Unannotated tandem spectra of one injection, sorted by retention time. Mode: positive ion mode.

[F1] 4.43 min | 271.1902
179.1420: I = 100
225.1886: I = 100
231.1700: I = 97
161.0043: I = 90
149.0556: I = 87
189.1257: I = 76
121.1008: I = 73
255.0422: I = 73
247.0560: I = 69
211.0925: I = 51
213.8327: I = 28

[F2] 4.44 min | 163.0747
163.0749: I = 100
105.0321: I = 33

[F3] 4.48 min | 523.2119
523.2149: I = 100
521.3517: I = 23
403.1755: I = 21
463.1962: I = 20
283.1395: I = 17
521.2533: I = 15
337.1070: I = 14
201.1221: I = 12
143.1156: I = 10
117.0699: I = 10
298.9213: I = 9
211.0563: I = 9
520.2923: I = 9
505.2429: I = 9
245.9303: I = 9
247.0842: I = 9
477.2864: I = 9
98.0512: I = 9
283.0980: I = 9
305.0306: I = 9
284.1259: I = 8
287.1024: I = 8

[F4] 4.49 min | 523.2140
523.2173: I = 100
463.2008: I = 33
403.1692: I = 24
521.3168: I = 19
464.1911: I = 18
261.1052: I = 14
507.1749: I = 14
520.3126: I = 13
521.2106: I = 11
97.0656: I = 11
228.1311: I = 11
223.0821: I = 11
281.1730: I = 11
125.0821: I = 11
174.1185: I = 10
348.0772: I = 10
171.1219: I = 9
305.0924: I = 9
508.3177: I = 9
521.4013: I = 9
269.0478: I = 9
507.3855: I = 9

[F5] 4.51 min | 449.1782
449.1752: I = 100
429.2480: I = 14
333.0909: I = 13
245.1319: I = 8
259.1533: I = 8
447.2539: I = 6
333.0471: I = 5
447.2828: I = 5
227.1339: I = 5
241.1443: I = 5
241.1197: I = 4
447.1925: I = 4
164.1212: I = 4
412.2603: I = 4
113.0507: I = 3
113.0943: I = 3
227.0630: I = 3
251.1144: I = 3
274.2835: I = 3
137.1387: I = 3
229.1312: I = 3
276.1535: I = 3

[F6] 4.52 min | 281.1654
265.1773: I = 100
239.1125: I = 86
263.2187: I = 70
197.0120: I = 69
150.1768: I = 62
149.1272: I = 60
263.1675: I = 60
172.0153: I = 59
221.1387: I = 59
99.0674: I = 57
259.0294: I = 54
215.0208: I = 53
211.0796: I = 51
208.0558: I = 48
264.1542: I = 46
183.1017: I = 44
248.1707: I = 40
85.0653: I = 38
179.0109: I = 38
271.0537: I = 32
246.2732: I = 21

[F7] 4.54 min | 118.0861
118.0835: I = 100
118.0674: I = 27
117.1140: I = 26

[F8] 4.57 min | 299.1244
299.1205: I = 100
280.2411: I = 69
163.0696: I = 67
280.1759: I = 45
99.0836: I = 34
243.0587: I = 32
239.1399: I = 31
162.1128: I = 29
293.1743: I = 29
279.1733: I = 28
182.1296: I = 28
177.0300: I = 27
153.0834: I = 27
164.0817: I = 27
281.1229: I = 25
151.1113: I = 25
165.0952: I = 24
180.0941: I = 24
184.0963: I = 23
175.1078: I = 23
281.1511: I = 23
125.0823: I = 22

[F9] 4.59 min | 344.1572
240.2309: I = 100
163.0747: I = 57
241.2270: I = 16
164.0824: I = 8
105.0327: I = 5
105.0057: I = 5
242.2407: I = 4
165.1609: I = 4
160.9926: I = 4
209.1191: I = 4
189.1187: I = 4
307.1854: I = 3
124.1226: I = 3
75.0158: I = 3

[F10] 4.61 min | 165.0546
165.0526: I = 100
121.0326: I = 14
95.0848: I = 6
105.0180: I = 5
120.0737: I = 5
137.0268: I = 5

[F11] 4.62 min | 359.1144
163.0717: I = 100
193.0532: I = 40
266.1458: I = 25
105.0338: I = 23
150.0334: I = 18
153.0940: I = 18
190.9895: I = 18
341.2011: I = 18
339.1406: I = 16
215.0981: I = 15
113.1015: I = 15
93.0640: I = 14
270.1820: I = 14
149.0649: I = 13
348.1424: I = 13
192.9993: I = 12
287.1858: I = 12
229.1220: I = 12
142.0985: I = 12
323.1860: I = 11
164.0720: I = 11
167.1097: I = 11

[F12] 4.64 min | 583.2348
583.2307: I = 100
523.2131: I = 35
337.1003: I = 30
581.3627: I = 30
338.1152: I = 26
233.0718: I = 22
524.2131: I = 20
263.0845: I = 16
197.1291: I = 15
193.0815: I = 14
162.1071: I = 14
523.0668: I = 13
267.1621: I = 13
183.1178: I = 13
241.1393: I = 13
289.1014: I = 13
163.1197: I = 13
227.1313: I = 13
179.1015: I = 12
451.1504: I = 12
287.9526: I = 12
288.2274: I = 12

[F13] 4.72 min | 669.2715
669.2699: I = 100
609.2426: I = 34
353.1893: I = 24
353.1014: I = 21
337.1052: I = 17
429.1926: I = 14
610.2460: I = 13
667.3353: I = 11
227.1435: I = 10
169.1083: I = 10
354.0822: I = 10
355.2838: I = 10
365.1325: I = 10
355.1766: I = 9
177.1017: I = 9
610.1921: I = 9
357.1904: I = 8
309.1425: I = 8
550.1984: I = 8
489.2066: I = 7
667.2516: I = 7
317.1729: I = 7

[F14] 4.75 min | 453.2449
453.2403: I = 100
451.2507: I = 26
451.2169: I = 14
227.1230: I = 12
125.0879: I = 12
397.2425: I = 11
133.1008: I = 11
435.2451: I = 11
434.2718: I = 10
436.2089: I = 10
341.1932: I = 10
175.0648: I = 10
123.0446: I = 10
252.1251: I = 10
209.1485: I = 9
143.1107: I = 9
177.0754: I = 9
220.1016: I = 9
185.9322: I = 8
273.0829: I = 8
279.1186: I = 8
295.1513: I = 8

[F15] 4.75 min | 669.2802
669.2753: I = 100
609.2567: I = 29
667.3231: I = 14
549.2585: I = 14
227.1405: I = 13
169.1009: I = 12
610.2510: I = 12
366.1330: I = 11
365.1257: I = 11
353.1789: I = 10
549.2186: I = 10
167.0812: I = 9
287.1706: I = 9
228.1392: I = 8
355.2204: I = 8
389.2232: I = 8
441.3016: I = 8
309.1505: I = 8
537.3070: I = 8
249.0368: I = 7
354.1694: I = 7
489.1568: I = 7

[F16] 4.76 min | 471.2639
227.1258: I = 100
261.1051: I = 82
453.2366: I = 58
262.1161: I = 33
245.1365: I = 30
435.3123: I = 29
469.1487: I = 22
417.2587: I = 20
163.0432: I = 19
469.1964: I = 19
253.1058: I = 18
100.1084: I = 18
137.1015: I = 18
177.1048: I = 18
212.1066: I = 17
344.1531: I = 17
437.2878: I = 17
267.0400: I = 16
301.1841: I = 16
181.0566: I = 16
451.2666: I = 16
210.1438: I = 15

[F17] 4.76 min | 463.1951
463.1936: I = 100
461.2566: I = 7
443.2295: I = 7
461.2125: I = 6
119.0857: I = 6
461.1774: I = 5
187.1463: I = 5
245.1216: I = 5
349.1118: I = 5
377.1443: I = 4
202.1196: I = 4
426.2519: I = 4
341.1371: I = 4
99.0445: I = 4
246.1455: I = 4
403.2221: I = 4
105.0341: I = 4
225.1465: I = 4
447.3047: I = 4
261.1433: I = 3
404.1545: I = 3
95.0900: I = 3

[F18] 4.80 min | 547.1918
337.1043: I = 100
338.1111: I = 25
338.0811: I = 16
234.0781: I = 9
545.3228: I = 9
545.2881: I = 7
527.3256: I = 6
233.0654: I = 6
337.0187: I = 6
227.1004: I = 5
246.1269: I = 5
335.1870: I = 5
162.1316: I = 4
231.0883: I = 4
409.1981: I = 4
508.2798: I = 4
544.1642: I = 4
227.1231: I = 4
179.0837: I = 4
322.1321: I = 4
130.0570: I = 4
529.3102: I = 4

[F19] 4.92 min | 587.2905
569.2922: I = 100
399.2033: I = 56
413.2216: I = 46
189.1160: I = 38
227.1260: I = 33
569.3495: I = 31
269.1418: I = 30
413.1885: I = 29
351.2231: I = 29
295.1509: I = 28
401.2122: I = 27
243.1237: I = 27
413.1389: I = 26
292.1600: I = 26
384.2127: I = 25
185.0990: I = 24
337.1124: I = 24
528.2608: I = 22
231.1343: I = 22
585.2269: I = 22
315.2343: I = 21
379.1815: I = 21

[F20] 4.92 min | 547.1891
337.1066: I = 100
233.0797: I = 35
338.1092: I = 25
335.0883: I = 17
545.2729: I = 12
545.3375: I = 11
258.1986: I = 9
407.0522: I = 8
339.1165: I = 8
163.1594: I = 7
263.1586: I = 7
231.1361: I = 7
301.1909: I = 6
490.2751: I = 6
165.0294: I = 6
297.2367: I = 6
488.2362: I = 6
261.2186: I = 6
354.8345: I = 6
419.2104: I = 6
315.1219: I = 6
193.0801: I = 5

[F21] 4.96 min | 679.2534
365.1352: I = 100
337.1036: I = 54
366.1407: I = 29
365.0755: I = 14
338.1095: I = 9
335.1999: I = 5
367.1439: I = 4
677.3961: I = 4
385.1837: I = 4
339.1176: I = 4
337.0361: I = 3
259.1541: I = 3
355.1369: I = 3

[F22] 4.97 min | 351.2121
351.2120: I = 100
349.1573: I = 26
175.1575: I = 22
149.0613: I = 22
197.1047: I = 19
349.2003: I = 19
264.1686: I = 18
119.0799: I = 17
213.0403: I = 17
335.2042: I = 17
234.2299: I = 16
193.1257: I = 16
169.1106: I = 16
334.2100: I = 16
183.1432: I = 16
315.1737: I = 16
247.0800: I = 15
294.2228: I = 14
333.2061: I = 13
291.1873: I = 12
211.1034: I = 11
314.1586: I = 11

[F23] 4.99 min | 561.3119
337.1009: I = 100
361.1862: I = 80
373.2402: I = 72
559.3214: I = 66
231.1713: I = 55
160.9867: I = 53
351.1969: I = 52
149.0530: I = 50
269.1740: I = 49
397.2108: I = 48
491.2214: I = 48
197.1291: I = 46
279.1490: I = 45
346.2399: I = 45
185.1097: I = 45
255.1188: I = 45
261.1060: I = 44
194.0655: I = 43
329.1794: I = 42
261.0543: I = 42
401.2322: I = 42
248.1406: I = 41

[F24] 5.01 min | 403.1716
403.1660: I = 100
163.0780: I = 56
267.0953: I = 48
387.2319: I = 31
217.1120: I = 30
263.0789: I = 25
95.0816: I = 24
209.0557: I = 24
267.0220: I = 24
164.0697: I = 24
168.1034: I = 23
223.1613: I = 23
149.0538: I = 23
253.1750: I = 23
319.1489: I = 23
299.0784: I = 22
301.1572: I = 22
163.0353: I = 22
366.2463: I = 22
229.1358: I = 21
401.2229: I = 21
90.0525: I = 20

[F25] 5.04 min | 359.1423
163.0739: I = 100
125.0954: I = 18
357.2247: I = 16
149.0683: I = 16
193.0346: I = 14
259.1403: I = 13
106.0472: I = 12
147.0441: I = 12
251.1322: I = 11
341.1743: I = 11
137.0507: I = 11
163.1142: I = 11
184.0684: I = 11
209.0618: I = 10
285.2085: I = 10
95.0697: I = 10
134.0770: I = 10
149.0273: I = 10
221.0636: I = 10
315.2245: I = 9
97.0666: I = 9
247.1498: I = 8

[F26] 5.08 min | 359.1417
163.0771: I = 100
179.0708: I = 36
185.1238: I = 19
180.0602: I = 19
344.1502: I = 17
163.0384: I = 15
107.0367: I = 14
105.0311: I = 13
287.1901: I = 12
165.1321: I = 12
179.0477: I = 12
164.0797: I = 11
207.0198: I = 11
95.0571: I = 10
141.0928: I = 10
178.1216: I = 10
121.0438: I = 9
249.2244: I = 9
163.0164: I = 9
147.0785: I = 9
296.2246: I = 9
97.0917: I = 8

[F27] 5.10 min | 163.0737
163.0727: I = 100
105.0347: I = 69

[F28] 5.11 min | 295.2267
277.2083: I = 100
278.1400: I = 42
293.1813: I = 42
279.2285: I = 41
273.0616: I = 38
149.1350: I = 38
250.0929: I = 37
159.1132: I = 33
231.2064: I = 33
268.1647: I = 32
125.1385: I = 31
133.1045: I = 30
105.0325: I = 29
151.0703: I = 28
189.1047: I = 28
142.0750: I = 26
181.0919: I = 25
285.0649: I = 25
187.0057: I = 23
82.0761: I = 23
211.1365: I = 23
141.1272: I = 22

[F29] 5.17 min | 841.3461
841.3455: I = 100
541.2467: I = 16
781.3249: I = 14
721.2988: I = 13
399.2081: I = 11
781.2796: I = 11
782.2932: I = 9
339.1990: I = 9
233.1424: I = 9
601.1982: I = 8
279.1705: I = 8
781.2334: I = 7
661.2756: I = 7
145.1005: I = 7
233.0795: I = 7
91.0561: I = 7
600.7350: I = 7
661.1861: I = 7
749.4834: I = 7
153.0677: I = 6
305.1746: I = 6
361.1818: I = 6

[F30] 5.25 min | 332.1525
149.0593: I = 100
150.0650: I = 38
149.1381: I = 18
249.0055: I = 18
189.0999: I = 16
296.2253: I = 16
176.1226: I = 15
260.0854: I = 15
223.1801: I = 15
150.0455: I = 14
175.1006: I = 14
123.1137: I = 14
119.0924: I = 13
165.1324: I = 13
235.1637: I = 13
295.2231: I = 13
279.2263: I = 12
105.0189: I = 12
240.1874: I = 12
149.0240: I = 11
297.1854: I = 11
312.2256: I = 11

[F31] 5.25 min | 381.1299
363.2169: I = 100
325.1390: I = 76
251.0556: I = 75
194.9622: I = 71
305.1726: I = 71
357.2571: I = 70
365.2187: I = 70
379.2666: I = 70
222.2017: I = 61
93.0744: I = 60
167.0124: I = 58
195.0103: I = 57
91.0473: I = 55
377.1288: I = 53
379.0972: I = 51
327.2188: I = 49
181.1234: I = 48
183.0839: I = 46
335.2209: I = 46
252.0776: I = 45
298.1111: I = 45
201.0786: I = 44

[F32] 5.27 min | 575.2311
337.1064: I = 100
365.1349: I = 89
261.1089: I = 41
338.1007: I = 22
366.1401: I = 21
337.0504: I = 12
557.3418: I = 11
233.0872: I = 10
387.2245: I = 10
171.0736: I = 9
573.2832: I = 9
160.1238: I = 9
279.1570: I = 9
335.1979: I = 9
445.2599: I = 9
262.1012: I = 8
245.1446: I = 8
336.9649: I = 8
202.1219: I = 7
337.2256: I = 7
519.3723: I = 7
537.3630: I = 7

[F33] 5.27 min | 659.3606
227.1306: I = 100
453.2514: I = 55
342.1986: I = 52
623.3092: I = 51
337.1075: I = 39
318.2970: I = 38
365.1346: I = 34
321.1974: I = 33
365.1033: I = 33
415.2282: I = 33
117.0969: I = 32
341.2067: I = 30
176.1379: I = 28
357.2037: I = 28
195.0825: I = 28
345.1701: I = 26
229.1478: I = 25
367.1667: I = 24
641.3848: I = 24
151.0647: I = 24
657.4836: I = 24
182.0881: I = 23

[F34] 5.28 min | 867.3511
867.3532: I = 100
807.3403: I = 22
865.4366: I = 19
627.2966: I = 18
219.1407: I = 14
567.2513: I = 14
747.3137: I = 13
808.3307: I = 12
357.2251: I = 11
97.0649: I = 10
413.1424: I = 10
331.0585: I = 10
833.4438: I = 10
161.1059: I = 10
426.2377: I = 10
131.0869: I = 9
396.9577: I = 9
195.0869: I = 9
348.1628: I = 9
167.0699: I = 9
236.1476: I = 9
629.2493: I = 9

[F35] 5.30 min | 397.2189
395.1674: I = 100
252.1650: I = 38
379.2036: I = 28
381.2232: I = 27
107.0909: I = 25
395.0576: I = 25
380.2738: I = 24
163.0857: I = 22
127.1171: I = 22
277.2266: I = 22
327.1873: I = 21
395.1192: I = 21
293.1617: I = 20
161.0798: I = 20
105.0391: I = 19
326.2134: I = 19
135.0822: I = 19
251.1547: I = 19
140.0849: I = 18
133.0871: I = 18
243.2100: I = 18
318.1835: I = 18

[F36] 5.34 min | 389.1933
281.1971: I = 100
145.1079: I = 99
215.0645: I = 89
387.2354: I = 89
185.0755: I = 87
202.1414: I = 74
257.1731: I = 74
355.0580: I = 74
264.1385: I = 72
117.0561: I = 71
143.1030: I = 68
195.1203: I = 68
373.1741: I = 68
178.0871: I = 67
332.1822: I = 67
121.1110: I = 64
243.1082: I = 64
247.0899: I = 64
187.0039: I = 58
258.1422: I = 58
119.0883: I = 56
301.1332: I = 56

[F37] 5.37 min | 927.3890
927.3871: I = 100
923.0040: I = 46
924.0138: I = 31
923.9709: I = 26
922.9575: I = 24
808.3486: I = 14
868.3223: I = 13
263.1265: I = 13
807.3519: I = 13
247.1418: I = 13
227.1012: I = 11
627.2767: I = 11
571.2886: I = 11
747.3132: I = 10
213.1241: I = 10
195.1167: I = 10
567.2069: I = 10
925.0303: I = 10
678.9617: I = 10
147.1161: I = 10
219.0978: I = 10
451.2380: I = 10

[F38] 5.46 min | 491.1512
334.0970: I = 100
475.1057: I = 39
105.0333: I = 36
149.0578: I = 25
371.0780: I = 19
160.9883: I = 13
389.0859: I = 12
335.0935: I = 11
285.0632: I = 9
197.0139: I = 8
345.0673: I = 8
476.1194: I = 7
106.0313: I = 7
335.1769: I = 7
161.1381: I = 7
179.0047: I = 7
390.0701: I = 6
273.0742: I = 5
286.0719: I = 5
334.1533: I = 5
390.1051: I = 5
355.2141: I = 5

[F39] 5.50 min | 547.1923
337.1069: I = 100
338.0987: I = 27
545.3470: I = 22
233.0816: I = 12
544.3203: I = 7
183.1099: I = 6
170.0784: I = 5
239.1252: I = 5
233.1073: I = 5
237.0948: I = 5
339.1127: I = 4
509.3019: I = 4
527.3232: I = 4
234.0822: I = 4
250.1505: I = 4
337.8839: I = 4
227.1292: I = 4
275.1344: I = 4
331.2241: I = 3
95.0839: I = 3
208.0349: I = 3
461.2737: I = 3

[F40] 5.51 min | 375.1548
149.0592: I = 100
315.1210: I = 23
150.0651: I = 15
359.1461: I = 11
111.1081: I = 11
121.0706: I = 11
271.0743: I = 11
215.0207: I = 11
176.0839: I = 10
275.0588: I = 9
163.0555: I = 9
232.1027: I = 8
332.1470: I = 6
263.1618: I = 6
173.1051: I = 6
179.0973: I = 6
307.1504: I = 5
303.1454: I = 5
171.1663: I = 5
133.0845: I = 3
282.1988: I = 3

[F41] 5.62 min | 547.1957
337.1046: I = 100
338.1082: I = 19
233.0791: I = 12
545.3450: I = 12
545.3205: I = 11
545.1693: I = 6
337.2199: I = 5
234.0876: I = 5
305.1591: I = 5
221.1189: I = 3
514.3120: I = 3
233.0391: I = 3
544.3241: I = 3
403.2438: I = 3

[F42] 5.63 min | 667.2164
337.1129: I = 100
369.1809: I = 30
665.3259: I = 28
337.2304: I = 26
371.1976: I = 24
665.4233: I = 23
353.1550: I = 20
338.1086: I = 20
664.3417: I = 20
355.1995: I = 19
512.1452: I = 19
353.1245: I = 18
394.6749: I = 18
247.0873: I = 18
232.1051: I = 17
163.1102: I = 16
509.1596: I = 16
511.1421: I = 16
355.2774: I = 16
338.0526: I = 16
354.0838: I = 16
215.0605: I = 15

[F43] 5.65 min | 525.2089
525.2098: I = 100
261.1092: I = 12
305.0923: I = 11
409.1312: I = 9
365.1290: I = 8
523.3063: I = 8
322.2053: I = 7
243.0741: I = 7
403.1707: I = 7
509.3384: I = 7
496.2682: I = 6
488.3429: I = 5
111.0793: I = 5
125.0907: I = 5
191.1446: I = 5
166.0975: I = 5
383.1665: I = 5
269.0718: I = 5
157.0885: I = 5
293.1823: I = 5
363.2237: I = 5
425.2270: I = 5

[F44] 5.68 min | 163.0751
105.0329: I = 100
163.0729: I = 79
101.0918: I = 15
140.9659: I = 11

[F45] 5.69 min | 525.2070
525.2090: I = 100
305.0981: I = 29
157.0848: I = 20
261.1053: I = 16
523.3173: I = 15
409.1310: I = 13
93.0686: I = 12
157.1268: I = 12
227.1070: I = 10
409.1001: I = 10
97.0984: I = 10
241.1654: I = 10
253.1377: I = 10
149.0570: I = 9
175.1071: I = 8
217.0483: I = 8
234.0912: I = 8
289.2090: I = 8
217.1607: I = 8
233.0947: I = 8
279.1973: I = 8
109.1017: I = 8

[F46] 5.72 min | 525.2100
489.3563: I = 100
337.1271: I = 91
293.2247: I = 84
279.2094: I = 81
107.0803: I = 80
171.0880: I = 79
149.0617: I = 78
170.1909: I = 78
330.2484: I = 74
391.0951: I = 74
507.2768: I = 73
199.0706: I = 72
213.1090: I = 71
175.1308: I = 69
432.2029: I = 69
109.1037: I = 68
187.0168: I = 68
215.1008: I = 67
133.0812: I = 66
221.1388: I = 64
523.2985: I = 64
523.3595: I = 64

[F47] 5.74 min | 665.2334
351.1182: I = 100
337.1021: I = 76
352.1182: I = 21
338.1086: I = 12
353.1229: I = 4

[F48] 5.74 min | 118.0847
118.0853: I = 100
91.0486: I = 39
91.0380: I = 34

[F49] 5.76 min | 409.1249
257.2324: I = 100
163.1054: I = 90
333.1434: I = 72
203.1006: I = 68
248.0940: I = 64
250.1853: I = 63
209.0795: I = 61
407.2814: I = 61
107.0893: I = 60
407.2200: I = 60
143.0986: I = 58
375.1283: I = 58
177.0759: I = 57
183.1293: I = 57
187.0329: I = 57
217.1533: I = 57
240.1170: I = 57
227.9793: I = 55
133.1030: I = 54
345.1449: I = 54
256.1248: I = 53
344.2680: I = 53

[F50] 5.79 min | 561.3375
561.3347: I = 100
293.2153: I = 29
559.3194: I = 28
387.2237: I = 22
297.1963: I = 21
365.1300: I = 20
445.2649: I = 19
219.0728: I = 18
133.0861: I = 18
329.1445: I = 18
249.1413: I = 17
541.3676: I = 17
99.0824: I = 17
177.0902: I = 17
269.1963: I = 17
291.2004: I = 17
369.1925: I = 16
559.2900: I = 16
164.0891: I = 16
237.0701: I = 15
345.1922: I = 15
411.2498: I = 15

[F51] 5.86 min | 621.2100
337.1039: I = 100
338.0956: I = 33
365.1426: I = 12
267.1518: I = 10
207.0549: I = 10
145.0679: I = 9
167.1443: I = 9
266.1893: I = 9
289.9521: I = 9
275.1672: I = 9
393.1951: I = 9
503.3078: I = 9
619.3853: I = 8
275.1072: I = 8
75.0463: I = 8
279.2223: I = 8
307.2148: I = 8
341.2083: I = 8
251.1247: I = 7
295.9284: I = 7
306.1376: I = 7
418.2986: I = 7

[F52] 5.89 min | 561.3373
559.3282: I = 100
385.2530: I = 71
559.2813: I = 70
345.1854: I = 65
362.2012: I = 55
175.1202: I = 53
133.0890: I = 53
165.0918: I = 52
261.0994: I = 51
173.0775: I = 50
406.2681: I = 47
337.0915: I = 46
460.3033: I = 46
339.2226: I = 45
439.1924: I = 45
275.1108: I = 44
546.3503: I = 44
159.1068: I = 43
328.2183: I = 42
291.1733: I = 42
526.3832: I = 42
233.1410: I = 40

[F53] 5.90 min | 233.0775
233.0767: I = 100
133.0675: I = 6
215.1875: I = 6
215.0158: I = 5

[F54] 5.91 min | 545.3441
337.1003: I = 100
233.0773: I = 35
545.3373: I = 34
337.0624: I = 16
338.0931: I = 13
338.1137: I = 13
205.0890: I = 12
189.1075: I = 12
261.1210: I = 11
269.1327: I = 10
175.0939: I = 10
513.2999: I = 9
234.0750: I = 9
319.1189: I = 9
338.1689: I = 9
265.1426: I = 8
329.2023: I = 8
455.3578: I = 7
362.2066: I = 7
97.0669: I = 7
511.2998: I = 7
363.2222: I = 7

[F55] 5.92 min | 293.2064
293.2088: I = 100
277.2019: I = 15
291.2027: I = 15
149.0610: I = 12
247.2079: I = 12
107.0792: I = 11
175.0821: I = 10
223.1661: I = 10
234.2046: I = 10
138.0453: I = 9
147.0793: I = 9
225.1253: I = 9
277.2255: I = 9
149.0220: I = 8
291.1392: I = 6
235.1745: I = 6
167.0303: I = 6
181.0657: I = 6
230.7415: I = 5
291.2858: I = 5
259.2086: I = 3
164.0105: I = 2

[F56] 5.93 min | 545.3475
337.1018: I = 100
543.3310: I = 87
261.1358: I = 70
329.2143: I = 58
413.2806: I = 49
337.0550: I = 48
249.1355: I = 46
429.2081: I = 46
123.0765: I = 44
429.2660: I = 43
525.3345: I = 42
83.0883: I = 41
202.0431: I = 38
233.0801: I = 36
259.1582: I = 36
342.1672: I = 36
410.2001: I = 33
212.9963: I = 32
233.1188: I = 31
542.3069: I = 30
169.1143: I = 29
183.1008: I = 28

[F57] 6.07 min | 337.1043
337.0997: I = 100
335.2160: I = 34
335.1732: I = 10
257.9808: I = 9
176.0643: I = 8
267.0781: I = 7
320.2333: I = 7
126.9842: I = 7
239.1222: I = 7
247.1242: I = 6
167.0980: I = 6
321.2434: I = 5
241.1129: I = 5
215.0138: I = 5
319.0948: I = 5
276.2223: I = 4
214.1220: I = 3

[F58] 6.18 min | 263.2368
263.2337: I = 100
245.2227: I = 58
109.0984: I = 48
246.2229: I = 23
123.1134: I = 19
107.0931: I = 18
179.1831: I = 18
139.1269: I = 18
176.1375: I = 17
165.1447: I = 17
203.1680: I = 17
191.1757: I = 14
151.1493: I = 13
245.1901: I = 13
91.0466: I = 12
244.2076: I = 12
175.1494: I = 11
107.0773: I = 10
147.1098: I = 10
161.1279: I = 10
218.1939: I = 8
147.0960: I = 7

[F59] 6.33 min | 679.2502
365.1345: I = 100
337.1040: I = 48
366.1408: I = 28
338.1106: I = 10
381.1334: I = 10
677.4449: I = 6
261.1129: I = 5
382.1374: I = 5
261.0807: I = 5
366.0833: I = 4
677.3692: I = 4
319.2204: I = 4
381.0699: I = 3

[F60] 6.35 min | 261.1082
261.1063: I = 100
245.2243: I = 9
188.1091: I = 8
161.1377: I = 7
246.0757: I = 6
95.0387: I = 6
259.0980: I = 6
179.9552: I = 3

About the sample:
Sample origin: Homo sapiens
MS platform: maXis
Treatment: decomposition of donor body outdoors
Extract: 80% methanol
Material: skin swab
Clinical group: deceased
Method: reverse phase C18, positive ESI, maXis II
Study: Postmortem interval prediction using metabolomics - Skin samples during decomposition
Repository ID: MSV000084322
